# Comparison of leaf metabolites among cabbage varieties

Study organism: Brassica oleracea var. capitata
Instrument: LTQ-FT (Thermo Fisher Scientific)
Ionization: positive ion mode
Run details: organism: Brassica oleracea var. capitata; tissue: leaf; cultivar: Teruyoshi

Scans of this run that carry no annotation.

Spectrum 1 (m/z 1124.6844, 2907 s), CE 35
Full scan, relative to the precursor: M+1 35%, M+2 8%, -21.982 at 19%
864.555[2],898.579[2],994.589[7],995.577[7],1037.724[3],1038.709[3],1065.623[74],1066.620[100],1095.624[3],1096.738[4],1105.769[20],1106.708[22]

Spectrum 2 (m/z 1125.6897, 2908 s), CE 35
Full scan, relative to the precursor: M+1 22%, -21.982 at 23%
864.473[2],950.681[2],995.658[7],996.682[8],1038.728[3],1039.610[4],1066.164[22],1066.881[100],1067.742[95],1096.617[4],1097.792[4],1106.623[23],1107.648[31]

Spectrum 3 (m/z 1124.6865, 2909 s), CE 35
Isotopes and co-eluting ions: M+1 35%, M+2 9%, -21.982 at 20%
994.616[7],995.651[6],1037.643[3],1038.678[4],1065.659[100],1066.632[87],1095.593[3],1096.628[3],1105.631[21],1106.681[21]

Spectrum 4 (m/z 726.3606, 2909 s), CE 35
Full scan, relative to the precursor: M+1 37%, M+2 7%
220.893[9],283.219[8],326.233[11],333.207[9],366.072[7],398.388[7],414.085[12],423.189[24],425.212[15],432.803[9],441.062[13],443.919[16],460.485[6],463.444[10],469.125[13],473.179[9],513.324[6],515.615[9],524.586[8],526.302[6],527.009[6],530.322[8],581.392[20],585.321[11],595.409[8],597.523[36],607.215[7],608.487[13],609.348[49],612.744[23],613.598[86],614.553[24],627.558[100],628.466[12],699.736[9],707.223[29]

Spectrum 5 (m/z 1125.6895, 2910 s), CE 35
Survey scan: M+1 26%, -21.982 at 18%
864.559[2],995.677[6],996.667[7],1038.514[3],1039.623[3],1066.636[90],1067.632[100],1096.694[3],1097.744[3],1106.693[20],1107.706[29]

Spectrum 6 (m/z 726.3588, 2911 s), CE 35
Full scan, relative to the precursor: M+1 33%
223.188[8],287.236[3],315.971[10],319.283[4],323.699[8],395.400[5],423.952[6],438.808[5],443.509[5],462.974[4],464.335[11],477.517[4],483.473[6],529.364[4],573.469[5],576.940[8],579.771[9],597.290[8],597.898[8],608.384[14],609.186[19],613.286[100],614.428[10],627.423[62],628.689[6],631.493[4],632.696[5],635.129[3],641.415[4],644.107[6],645.599[6],655.636[12],667.754[3],675.227[7],707.541[23],708.455[15]

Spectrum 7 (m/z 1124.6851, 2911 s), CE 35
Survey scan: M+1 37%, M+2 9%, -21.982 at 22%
863.475[2],864.450[2],994.561[7],995.609[7],1037.765[3],1038.716[3],1065.684[79],1066.644[100],1095.586[3],1096.678[4],1105.642[19],1106.700[26]

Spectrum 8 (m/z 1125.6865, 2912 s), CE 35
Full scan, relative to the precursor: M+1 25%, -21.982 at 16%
995.609[5],996.697[7],1039.801[3],1066.649[62],1067.678[100],1097.690[4],1106.665[14],1107.707[27]

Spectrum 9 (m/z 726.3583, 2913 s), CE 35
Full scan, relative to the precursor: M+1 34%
335.278[10],350.860[5],371.238[4],407.143[2],410.209[5],420.423[5],480.207[8],486.361[3],499.693[5],505.393[2],541.282[4],557.542[4],577.690[5],579.389[8],595.744[6],608.232[35],609.391[33],612.343[4],613.515[100],615.513[3],622.439[6],625.068[2],627.470[25],628.669[5],632.578[3],707.527[10],708.940[7],709.606[3]

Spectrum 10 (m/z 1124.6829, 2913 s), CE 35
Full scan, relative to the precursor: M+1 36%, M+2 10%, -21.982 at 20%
863.571[2],898.571[2],994.641[7],995.642[6],1037.608[3],1038.638[3],1065.681[100],1066.631[75],1095.630[3],1096.685[3],1105.691[21],1106.659[20]

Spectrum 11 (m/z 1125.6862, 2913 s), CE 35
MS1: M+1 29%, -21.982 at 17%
864.557[2],995.653[7],996.630[6],1038.636[3],1039.617[4],1066.623[99],1067.652[100],1096.630[4],1097.705[4],1106.644[21],1107.701[26]

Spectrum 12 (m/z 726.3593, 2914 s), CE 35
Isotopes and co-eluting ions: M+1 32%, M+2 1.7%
263.281[7],296.081[3],347.272[14],394.177[12],395.247[20],409.402[8],418.229[6],433.456[6],441.166[8],449.453[7],475.188[9],481.560[5],482.712[8],509.397[21],542.188[7],554.187[4],555.268[9],556.915[6],576.150[6],590.361[22],595.432[5],606.934[5],608.232[16],609.195[20],609.876[15],613.512[100],614.501[14],627.430[51],628.390[21],641.755[4],681.986[14],689.928[18],702.541[11],707.322[91],708.601[41],710.406[7]

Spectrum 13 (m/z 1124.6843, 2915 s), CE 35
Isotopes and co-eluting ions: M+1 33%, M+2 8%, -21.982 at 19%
863.443[3],898.565[2],994.546[9],995.592[6],1037.691[3],1038.750[3],1065.692[100],1066.634[85],1095.668[3],1096.760[3],1105.702[24],1106.657[20]

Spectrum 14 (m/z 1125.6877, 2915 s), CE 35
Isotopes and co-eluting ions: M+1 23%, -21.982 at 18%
864.497[2],899.632[2],995.630[5],996.720[6],1038.636[4],1039.618[3],1066.606[100],1067.640[91],1096.694[3],1097.819[3],1106.685[23],1107.684[24]

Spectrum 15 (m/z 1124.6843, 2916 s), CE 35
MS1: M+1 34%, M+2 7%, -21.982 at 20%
994.570[6],995.565[8],1037.648[3],1038.656[4],1065.636[79],1066.614[100],1095.666[3],1096.658[4],1105.650[15],1106.635[24]

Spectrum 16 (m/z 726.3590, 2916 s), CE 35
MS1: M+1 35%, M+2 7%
371.358[5],399.712[4],405.327[2],445.265[4],465.208[5],488.087[5],513.436[3],514.231[9],517.058[6],532.233[6],545.459[6],579.378[5],582.883[3],585.653[7],595.267[4],596.454[10],605.429[7],608.233[69],609.401[64],613.417[100],614.485[24],627.233[14],628.240[3],645.801[9],664.601[2],667.632[17],673.608[8],675.275[4],677.270[3],681.403[4],682.024[4],689.368[5],695.375[3],707.079[12]

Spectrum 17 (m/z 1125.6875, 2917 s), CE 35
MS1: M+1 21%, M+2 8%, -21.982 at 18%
864.611[3],995.640[7],996.685[5],1038.773[3],1039.693[2],1066.620[100],1067.634[77],1096.730[4],1097.845[3],1106.656[23],1107.677[19]

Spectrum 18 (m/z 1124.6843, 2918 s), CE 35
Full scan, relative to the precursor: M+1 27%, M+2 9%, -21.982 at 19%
863.543[3],864.682[2],898.527[2],994.551[8],995.690[7],1037.678[4],1038.641[3],1065.620[100],1066.615[96],1095.488[3],1096.639[4],1105.651[22],1106.629[26]

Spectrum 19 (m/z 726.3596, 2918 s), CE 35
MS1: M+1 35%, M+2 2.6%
228.895[5],293.112[3],315.133[4],333.391[2],355.210[4],361.167[4],362.237[2],364.231[11],368.148[2],459.100[3],469.462[13],470.491[10],474.350[2],486.122[4],575.198[5],593.643[3],596.635[3],597.427[3],599.564[2],602.679[3],608.572[13],609.423[15],613.366[100],627.459[23],628.823[6],641.525[4],655.256[5],675.450[5],680.270[5],707.333[23],708.234[7]

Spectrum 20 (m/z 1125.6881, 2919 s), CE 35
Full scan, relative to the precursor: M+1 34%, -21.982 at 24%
864.538[2],995.718[7],996.773[3],1038.730[3],1066.081[15],1066.730[100],1067.615[47],1096.687[4],1106.646[26],1107.718[13]

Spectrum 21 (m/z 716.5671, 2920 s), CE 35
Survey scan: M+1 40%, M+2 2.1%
536.597[10],554.403[100],574.315[3],575.525[2],698.593[3]

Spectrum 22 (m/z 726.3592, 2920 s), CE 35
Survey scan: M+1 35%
266.202[2],312.115[4],317.047[5],352.235[3],355.368[14],371.386[6],383.250[10],400.666[11],405.038[2],412.927[10],497.251[4],512.181[5],547.377[5],551.486[7],554.515[7],585.708[8],596.365[16],597.316[14],599.677[11],608.396[58],609.264[52],611.459[4],612.516[26],613.475[100],614.460[12],627.397[40],628.376[11],631.567[13],663.486[6],707.398[39],723.723[5]

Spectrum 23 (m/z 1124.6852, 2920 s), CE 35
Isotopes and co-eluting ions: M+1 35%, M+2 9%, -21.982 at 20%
863.440[2],864.519[3],898.535[2],994.607[7],995.719[7],1037.672[3],1038.652[4],1065.648[86],1066.609[100],1095.629[3],1096.763[3],1105.633[15],1106.650[26]

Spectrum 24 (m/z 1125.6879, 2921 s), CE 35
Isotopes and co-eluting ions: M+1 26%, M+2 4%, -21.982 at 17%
864.553[2],995.636[6],996.640[6],1038.807[3],1039.695[2],1066.632[100],1067.641[76],1096.563[3],1097.618[3],1106.684[23],1107.791[21]

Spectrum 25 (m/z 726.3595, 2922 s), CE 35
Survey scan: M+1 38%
244.101[2],308.015[2],319.115[2],441.291[5],445.321[2],456.433[4],478.452[4],487.483[6],519.319[4],526.464[3],535.365[2],555.571[4],589.263[3],597.651[5],600.400[7],604.391[4],608.241[50],609.297[18],613.535[100],614.346[19],627.193[32],628.000[7],640.329[4],641.351[4],646.591[2],681.346[3],694.157[5],695.533[4],707.478[29],708.464[14]

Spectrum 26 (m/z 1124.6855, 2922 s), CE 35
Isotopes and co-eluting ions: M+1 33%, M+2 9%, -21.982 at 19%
863.540[2],864.541[2],949.636[2],994.577[8],995.665[7],1037.647[3],1038.674[4],1065.654[89],1066.600[100],1095.572[3],1096.761[3],1105.637[21],1106.612[26]

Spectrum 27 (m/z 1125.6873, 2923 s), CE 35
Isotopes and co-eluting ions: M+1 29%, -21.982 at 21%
864.492[2],899.481[2],995.651[7],996.643[4],1038.718[3],1039.699[3],1062.657[2],1066.626[100],1067.632[61],1096.617[4],1097.696[2],1106.658[23],1107.668[15]

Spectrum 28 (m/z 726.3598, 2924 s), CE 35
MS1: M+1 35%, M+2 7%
224.905[8],261.793[8],269.014[5],283.985[18],317.265[4],333.311[14],336.239[8],349.044[6],371.431[3],375.209[2],377.416[5],413.416[14],513.011[4],514.788[11],519.137[6],537.932[15],555.367[7],560.732[14],569.885[6],594.201[17],595.661[12],596.386[6],597.429[24],608.380[55],609.395[100],613.476[97],614.428[22],627.424[87],628.315[11],640.610[2],646.469[15],650.866[12],678.215[10],693.326[12],695.564[3],707.360[51]

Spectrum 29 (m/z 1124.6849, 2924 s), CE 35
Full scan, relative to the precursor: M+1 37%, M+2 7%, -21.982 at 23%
863.542[2],898.588[2],994.635[7],995.636[6],1037.675[4],1038.698[4],1065.674[100],1066.661[85],1095.642[4],1096.717[3],1105.607[22],1106.695[22]

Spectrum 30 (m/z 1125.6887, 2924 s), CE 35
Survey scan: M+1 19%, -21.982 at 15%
864.576[2],995.689[6],996.683[4],1038.802[3],1039.756[3],1066.635[100],1067.633[69],1096.751[4],1106.693[19],1107.677[18]

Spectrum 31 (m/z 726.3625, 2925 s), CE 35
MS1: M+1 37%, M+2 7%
315.153[2],319.389[2],372.144[2],389.395[3],426.128[16],428.250[4],443.471[10],444.253[4],459.213[7],461.437[3],462.133[7],472.988[12],513.544[7],527.764[3],557.165[3],585.207[4],595.663[4],597.325[20],608.419[55],609.349[88],613.334[100],614.411[30],619.659[7],623.402[7],627.519[45],628.548[50],655.685[4],657.446[3],666.693[4],668.404[2],669.009[6],675.505[17],707.466[41],708.514[11],710.454[2]

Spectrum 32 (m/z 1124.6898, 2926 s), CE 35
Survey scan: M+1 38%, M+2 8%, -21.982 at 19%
863.466[2],864.548[2],994.671[4],995.611[8],1038.649[3],1065.645[48],1066.638[100],1067.562[2],1095.642[2],1096.723[4],1105.671[11],1106.647[25]

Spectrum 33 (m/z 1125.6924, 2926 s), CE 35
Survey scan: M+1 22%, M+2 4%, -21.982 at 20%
864.593[2],995.666[6],996.735[7],1038.547[3],1039.667[4],1066.630[91],1067.640[100],1096.614[3],1097.711[4],1106.674[20],1107.694[28]

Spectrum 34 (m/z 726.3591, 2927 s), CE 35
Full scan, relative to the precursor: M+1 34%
226.996[2],248.215[2],264.305[5],285.244[11],292.343[3],350.354[8],459.194[3],468.424[2],478.406[2],515.152[8],518.489[4],532.794[7],545.839[4],554.168[2],563.325[5],578.438[5],594.861[3],597.436[12],607.456[4],608.288[88],609.279[100],612.898[27],613.533[44],614.208[14],615.057[9],626.931[8],627.565[46],628.672[5],632.435[3],646.492[5],648.920[8],662.703[12],664.569[4],693.368[10],707.383[43],708.310[7]

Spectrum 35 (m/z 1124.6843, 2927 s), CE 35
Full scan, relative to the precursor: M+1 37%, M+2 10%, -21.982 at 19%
863.606[3],994.559[7],995.599[7],1037.631[4],1038.669[4],1065.713[100],1066.649[92],1095.638[3],1096.656[3],1105.683[23],1106.654[20]

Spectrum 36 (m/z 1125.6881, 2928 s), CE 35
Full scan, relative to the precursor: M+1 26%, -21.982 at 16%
864.601[2],995.674[8],996.682[4],1038.656[4],1039.680[2],1062.731[2],1065.894[11],1066.626[100],1067.666[66],1096.594[4],1097.661[2],1106.620[24],1107.673[17]

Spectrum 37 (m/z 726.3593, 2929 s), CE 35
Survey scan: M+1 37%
221.096[6],223.215[4],250.210[4],275.200[3],306.327[8],335.339[4],378.411[4],399.045[3],411.160[14],431.290[4],445.104[5],458.453[9],463.525[9],476.095[10],481.458[9],501.109[4],513.517[5],515.461[5],527.965[3],551.514[7],560.660[16],585.774[9],596.294[4],608.200[7],609.088[30],613.313[100],614.543[28],627.435[55],628.758[16],637.405[14],664.446[3],665.330[5],679.369[16],707.280[22],708.314[12],709.253[4]

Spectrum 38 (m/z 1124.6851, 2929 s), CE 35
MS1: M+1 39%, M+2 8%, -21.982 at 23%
864.484[2],994.526[5],995.581[6],1037.680[3],1038.726[3],1065.619[65],1066.662[100],1095.540[2],1096.652[4],1105.651[16],1106.641[25]

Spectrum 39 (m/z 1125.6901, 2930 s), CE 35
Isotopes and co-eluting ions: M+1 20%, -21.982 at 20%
995.727[7],996.791[3],1038.758[3],1039.716[2],1066.616[100],1067.630[42],1096.633[3],1106.673[23],1107.690[10]

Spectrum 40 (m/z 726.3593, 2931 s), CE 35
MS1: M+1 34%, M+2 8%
275.039[8],314.320[19],327.326[17],336.087[6],339.364[20],348.244[15],353.358[9],354.048[5],397.708[10],422.168[14],429.417[4],473.843[16],507.164[7],548.677[18],568.531[28],585.335[20],595.430[6],597.306[11],609.444[77],611.531[4],613.362[100],614.523[19],622.624[19],627.454[52],641.383[8],651.198[17],654.988[14],655.657[5],668.639[14],676.407[21],680.432[13],694.092[9],707.449[47],708.585[23],709.491[22],711.554[11]
